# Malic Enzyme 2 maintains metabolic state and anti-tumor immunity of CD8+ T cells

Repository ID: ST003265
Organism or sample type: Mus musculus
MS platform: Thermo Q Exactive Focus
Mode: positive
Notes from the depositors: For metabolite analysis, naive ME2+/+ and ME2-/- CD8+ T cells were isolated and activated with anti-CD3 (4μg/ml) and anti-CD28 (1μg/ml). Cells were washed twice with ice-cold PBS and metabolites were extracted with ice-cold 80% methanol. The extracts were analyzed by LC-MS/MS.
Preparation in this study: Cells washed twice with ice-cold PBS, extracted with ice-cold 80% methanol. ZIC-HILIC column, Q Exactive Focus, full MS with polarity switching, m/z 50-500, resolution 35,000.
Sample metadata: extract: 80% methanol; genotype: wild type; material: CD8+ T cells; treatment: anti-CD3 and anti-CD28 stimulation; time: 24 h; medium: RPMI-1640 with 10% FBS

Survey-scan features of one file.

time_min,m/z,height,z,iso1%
0.13,104.107,1.5e6,-,-
0.59,186.221,1.1e5,-,-
0.65,104.107,1.7e6,-,-
0.73,104.107,1.6e6,-,-
0.83,88.076,1.2e6,-,-
1.14,88.076,1.2e6,-,-
1.26,104.107,1.9e6,-,-
1.63,88.076,1.2e6,-,-
1.77,104.107,2.0e6,-,-
1.97,491.292,4.4e5,1,37
2.02,419.234,1.6e5,1,32
2.03,475.297,8.4e5,1,27
2.03,492.324,5.0e5,1,32
2.03,497.279,1.9e5,1,30
2.03,339.157,1.7e5,1,18
2.03,412.078,1.1e5,-,-
2.05,311.126,1.7e6,1,12
2.05,88.076,1.2e6,-,-
2.05,327.100,3.3e5,1,14
2.05,396.104,3.2e5,1,13
2.05,599.264,1.8e5,1,28
2.06,104.107,2.0e6,-,-
2.06,504.323,2.6e5,1,31
2.06,385.178,2.1e5,1,18
2.06,487.297,2.0e5,1,27
2.06,284.189,1.4e5,-,-
2.06,675.676,1.1e5,1,49
2.08,371.163,3.4e5,1,22
2.09,357.147,4.5e5,1,19
2.11,343.131,1.2e5,-,-
2.13,144.982,2.3e6,-,-
2.13,460.293,1.2e5,-,-
2.14,358.980,1.1e5,-,-
2.16,233.915,5.8e5,-,-
2.16,413.778,2.9e5,-,-
2.16,152.948,2.0e5,-,-
2.16,415.776,1.8e5,-,-
2.16,250.941,1.6e5,-,-
2.16,411.780,1.5e5,-,-
2.16,252.939,1.4e5,-,-
2.16,339.874,1.3e5,-,-
2.16,468.389,1.2e5,-,-
2.16,430.805,1.1e5,-,-
2.17,340.215,7.5e5,1,15
2.17,324.845,5.5e5,1,7
2.17,235.913,5.4e5,1,5
2.17,322.847,4.0e5,-,-
2.17,345.170,3.6e5,-,-
2.17,341.872,1.6e5,-,-
2.17,860.543,1.1e5,1,53
2.19,367.152,4.1e5,1,16
2.19,361.274,2.6e5,1,29
2.19,385.273,2.4e5,1,29
2.19,387.289,1.4e5,1,25
2.19,512.416,1.2e5,-,-
2.19,389.305,1.0e5,1,32
2.19,154.947,1.0e5,-,-
2.22,337.274,2.1e5,-,-
2.31,355.063,1.1e6,1,22
2.31,377.045,1.3e5,-,-
2.31,417.038,1.2e5,-,-
2.34,655.491,1.1e5,-,-
2.36,934.640,2.4e5,1,56
2.36,859.568,1.4e5,1,51
2.36,781.573,1.3e5,1,53
2.37,685.436,1.1e6,1,50
2.37,818.541,5.8e5,1,65
2.37,708.511,4.9e5,1,54
2.37,150.026,4.7e5,-,-
2.37,615.368,3.6e5,1,47
2.37,801.552,3.5e5,1,46
2.37,638.336,3.4e5,1,39
2.37,701.409,2.7e5,1,49
2.37,515.338,2.6e5,-,-
2.37,503.107,2.3e5,-,-
2.37,750.601,2.3e5,-,-
2.37,219.174,2.2e5,-,-
2.37,632.394,2.0e5,1,41
2.37,75.609,1.8e5,-,-
2.37,623.386,1.6e5,-,-
2.39,721.507,1.6e6,1,59
2.39,621.310,9.3e5,1,48
2.39,73.717,7.3e5,-,-
2.39,607.391,7.0e5,1,47
2.39,740.546,4.9e5,1,63
2.39,391.265,3.9e5,-,-
2.39,73.829,3.3e5,-,-
2.39,586.438,2.7e5,1,51
2.39,551.328,2.0e5,1,35
2.39,519.139,1.9e5,-,-
2.39,768.577,1.6e5,1,48
2.39,553.389,1.5e5,-,-
2.39,445.120,1.1e5,-,-
2.39,702.213,1.0e5,-,-
2.40,654.332,1.6e6,1,34
2.40,531.407,6.0e5,1,36
2.40,490.389,2.5e5,-,-
2.40,285.257,2.4e5,-,-
2.40,407.385,1.6e5,-,-
2.40,371.101,1.4e5,-,-
2.40,273.091,1.2e5,-,-
2.40,628.194,1.1e5,-,-
2.40,471.308,1.1e5,-,-
2.42,436.342,2.3e6,1,24
2.42,167.034,1.8e6,1,7
2.42,71.086,1.8e6,-,-
2.42,465.370,1.6e6,1,27
2.42,454.292,1.3e6,1,28
2.42,473.318,1.1e6,1,24
2.42,261.148,9.9e5,1,16
2.42,121.028,9.9e5,-,-
2.42,407.367,7.7e5,1,27
2.42,191.179,5.7e5,-,-
2.42,819.516,4.4e5,-,-
2.42,89.283,4.2e5,-,-
2.42,501.441,4.1e5,1,53
2.42,335.106,4.0e5,-,-
2.42,820.520,3.9e5,-,-
2.42,190.050,3.2e5,-,-
2.42,478.352,3.2e5,-,-
2.42,217.195,3.0e5,-,-
2.42,475.297,2.8e5,1,30
2.42,430.380,2.6e5,-,-
2.42,177.164,2.6e5,-,-
2.42,475.345,2.6e5,1,35
2.42,481.344,2.5e5,-,-
2.42,788.544,2.2e5,1,62
2.42,88.732,2.2e5,-,-
2.42,495.268,2.1e5,-,-
2.42,89.394,2.1e5,-,-
2.42,303.268,2.0e5,-,-
2.42,464.373,1.9e5,-,-
2.42,431.178,1.8e5,-,-
2.42,273.257,1.6e5,-,-
2.42,195.174,1.6e5,-,-
2.42,531.274,1.5e5,-,-
2.42,203.179,1.5e5,-,-
2.42,453.258,1.4e5,-,-
2.42,488.446,1.4e5,-,-
2.42,751.603,1.3e5,-,-
2.42,134.060,1.3e5,-,-
2.42,70.812,1.3e5,-,-
2.42,487.333,1.1e5,-,-
2.42,462.146,1.1e5,-,-
2.42,793.498,1.1e5,-,-
2.43,474.312,8.8e5,1,29
2.43,497.396,5.8e5,-,-
2.43,492.441,2.4e5,-,-
2.43,498.244,2.3e5,-,-
2.43,231.211,2.2e5,-,-
2.43,189.164,1.5e5,-,-
2.43,503.256,1.4e5,-,-
2.43,355.070,1.2e5,-,-
2.43,600.507,1.2e5,-,-
2.45,113.132,1.2e6,-,-
2.45,467.386,2.9e5,-,-
2.45,308.143,1.9e5,-,-
2.45,674.463,1.8e5,-,-
2.45,446.399,1.7e5,-,-
2.45,392.313,1.5e5,-,-
2.45,427.393,1.3e5,-,-
2.46,897.548,8.4e5,1,49
2.46,301.141,6.7e5,-,-
2.46,321.315,2.2e5,-,-
2.46,462.430,2.0e5,-,-
2.46,484.414,1.8e5,-,-
2.46,321.206,1.7e5,-,-
2.46,299.062,1.7e5,-,-
2.48,443.388,2.1e6,1,34
2.48,81.070,1.1e6,-,-
2.48,74.096,9.6e5,-,-
2.48,205.086,7.2e5,-,-
2.48,254.211,6.7e5,1,25
2.48,121.966,5.7e5,-,-
2.48,93.070,5.1e5,-,-
2.48,266.172,4.2e5,-,-
2.48,105.070,3.7e5,-,-
2.48,221.117,3.7e5,-,-
2.48,123.964,3.2e5,-,-
2.48,83.085,2.9e5,-,-
2.48,675.676,2.9e5,-,-
2.48,317.115,2.8e5,-,-
2.48,362.303,2.7e5,-,-
2.48,123.117,2.5e5,-,-
2.48,301.180,2.0e5,-,-
2.48,103.956,1.9e5,-,-
2.48,472.327,1.6e5,-,-
2.48,312.326,1.6e5,-,-
2.48,305.175,1.6e5,-,-
2.48,684.203,1.5e5,-,-
2.48,313.273,1.5e5,-,-
2.48,297.082,1.4e5,-,-
2.48,111.117,1.1e5,-,-
2.49,171.101,2.3e6,1,11
2.49,870.608,2.1e6,1,61
2.49,444.379,2.0e6,1,21
2.49,163.148,1.9e6,1,15
2.49,351.180,1.8e6,1,21
2.49,408.308,1.8e6,1,26
2.49,467.279,1.5e6,1,33
